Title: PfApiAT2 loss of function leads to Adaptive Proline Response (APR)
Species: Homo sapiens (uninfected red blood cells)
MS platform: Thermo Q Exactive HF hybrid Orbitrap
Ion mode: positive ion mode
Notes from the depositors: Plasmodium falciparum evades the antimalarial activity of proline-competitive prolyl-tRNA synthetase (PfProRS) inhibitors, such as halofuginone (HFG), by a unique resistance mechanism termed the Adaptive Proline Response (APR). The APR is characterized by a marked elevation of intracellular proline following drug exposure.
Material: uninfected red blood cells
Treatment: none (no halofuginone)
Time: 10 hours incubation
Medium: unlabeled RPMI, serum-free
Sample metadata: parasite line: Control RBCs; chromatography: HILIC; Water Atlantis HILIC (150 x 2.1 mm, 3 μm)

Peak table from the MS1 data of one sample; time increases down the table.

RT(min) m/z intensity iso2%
0.38 145.170 1.7e6 -
0.38 212.074 1.2e6 17
0.38 80.948 7.7e5 -
0.38 236.071 7.6e5 -
0.38 159.030 7.5e5 -
0.38 160.022 4.8e5 -
0.38 284.331 4.7e5 -
0.38 210.058 4.2e5 -
0.38 100.051 3.4e5 -
0.38 117.066 3.3e5 -
0.38 170.026 3.2e5 -
0.38 144.138 2.9e5 -
0.38 116.082 2.8e5 -
0.38 98.071 2.7e5 -
0.38 118.065 1.2e6 -
0.38 100.112 1.1e6 -
0.38 101.071 8.8e5 -
0.38 103.131 8.6e5 -
0.38 130.159 8.4e5 -
0.38 117.139 3.6e5 -
0.38 107.070 3.5e5 -
0.38 111.092 3.4e5 -
0.38 107.967 3.1e5 -
0.38 73.076 3.0e5 -
0.38 118.123 2.4e5 -
0.38 194.154 2.4e5 -
0.39 90.977 3.0e5 -
0.39 104.107 8.5e5 -
0.40 103.132 5.2e5 -
0.46 103.131 5.0e5 -
0.46 144.982 3.5e5 -
0.51 334.222 2.3e5 -
0.51 324.077 3.2e5 -
0.66 296.045 1.1e6 -
0.66 118.065 6.1e5 -
0.66 100.076 2.7e5 -
0.75 118.065 5.9e5 -
0.77 346.222 2.3e5 -
0.77 123.081 2.7e5 -
0.79 75.100 6.2e5 -
0.83 118.065 5.5e5 -
0.87 265.003 3.2e5 -
0.93 104.107 2.4e5 -
0.95 272.970 3.0e5 -
0.96 250.988 8.5e5 -
1.03 102.128 1.3e6 -
1.03 118.065 6.4e5 -
1.03 123.081 3.1e5 -
1.05 163.133 1.4e6 -
1.20 102.128 7.6e5 -
1.22 102.128 6.8e5 -
1.24 102.128 7.0e5 -
1.25 187.225 8.7e5 -
1.25 296.045 6.1e5 -
1.25 364.342 3.7e5 -
1.26 319.284 2.4e5 -
1.26 336.310 2.8e5 -
1.33 223.988 3.7e5 -
1.33 118.065 5.7e5 -
1.34 163.133 1.5e6 -
1.35 408.368 2.6e5 -
1.36 230.140 6.4e5 -
1.37 265.003 5.5e5 -
1.37 158.154 3.4e5 -
1.38 118.065 5.8e5 -
1.39 100.076 4.4e5 -
1.40 118.065 5.7e5 -
1.40 146.081 2.5e5 -
1.47 118.065 5.6e5 -
1.48 429.318 2.5e5 -
1.49 250.988 1.3e6 -
1.49 424.363 2.5e5 -
1.49 452.394 2.3e5 -
1.49 118.065 5.8e5 -
1.49 272.970 2.8e5 -
1.50 163.133 1.5e6 -
1.50 114.092 4.3e5 -
1.52 164.092 2.6e5 -
1.55 118.065 5.5e5 -
1.57 118.065 5.6e5 -
1.60 74.096 1.9e6 -
1.61 118.065 5.3e5 -
1.62 73.715 3.1e5 -
1.62 73.715 7.1e5 -
1.62 684.202 5.3e5 -
1.62 73.827 3.2e5 -
1.62 758.220 2.8e5 51
1.62 774.279 2.4e5 -
1.64 610.183 1.0e6 43
1.64 681.482 9.6e5 -
1.64 73.827 4.6e5 -
1.64 736.542 4.0e5 14
1.64 685.434 3.8e5 -
1.64 686.200 2.4e5 -
1.65 680.479 2.0e6 -
1.65 536.165 1.1e6 33
1.65 219.174 2.8e5 -
1.65 682.485 2.3e5 -
1.65 607.390 2.2e5 12
1.66 73.716 9.9e5 -
